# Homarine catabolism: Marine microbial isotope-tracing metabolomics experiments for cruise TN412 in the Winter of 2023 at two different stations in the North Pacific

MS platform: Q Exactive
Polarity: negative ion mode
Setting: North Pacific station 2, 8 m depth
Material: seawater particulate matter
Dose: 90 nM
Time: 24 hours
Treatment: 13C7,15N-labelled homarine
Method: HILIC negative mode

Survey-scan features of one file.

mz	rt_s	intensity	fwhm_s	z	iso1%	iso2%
157.011	1324	4.3e4	7	-	-	-
73.016	1326	1.6e5	20	-	-	-
208.950	1326	6.5e4	104	-	-	-
96.044	1326	4.4e4	15	-	-	-
66.017	1326	4.2e4	14	-	-	-
119.024	1327	2.1e5	27	-	-	-
109.941	1327	1.1e5	70	-	-	-
211.912	1327	4.4e4	20	-	-	-
117.928	1327	3.8e4	10	-	-	-
156.041	1328	4.4e4	20	-	-	-
170.047	1328	4.2e4	19	-	-	-
61.005	1329	5.0e4	8	-	-	-
220.084	1329	4.5e4	17	-	-	-
102.055	1329	4.2e4	24	-	-	-
230.105	1330	5.7e4	18	-	-	-
125.071	1330	4.7e4	9	-	-	-
119.048	1330	3.6e4	7	-	-	-
61.001	1331	2.7e5	4	-	-	-
103.029	1331	4.3e4	26	-	-	-
149.962	1331	4.1e4	24	-	-	-
137.940	1332	2.2e5	109	-	-	-
263.912	1332	4.6e4	10	-	-	-
61.036	1333	7.9e4	24	-	-	-
241.084	1333	3.9e4	13	-	-	-
211.912	1335	4.9e4	8	-	-	-
207.953	1335	4.3e4	12	-	-	-
140.965	1336	1.5e5	34	-	-	-
117.020	1336	9.4e4	17	-	-	-
61.009	1336	4.6e4	18	-	-	-
136.014	1336	4.3e4	35	-	-	-
139.937	1336	4.2e4	17	-	-	-
212.017	1336	4.2e4	17	-	-	-
153.030	1337	5.5e4	37	-	-	-
71.013	1337	5.4e4	44	-	-	-
184.937	1339	1.4e5	29	-	-	-
185.046	1339	6.5e4	7	-	-	-
188.954	1339	4.8e4	54	-	-	-
186.078	1340	2.2e5	39	-	-	-
202.073	1340	2.0e5	30	-	-	-
146.071	1340	1.8e5	32	-	-	-
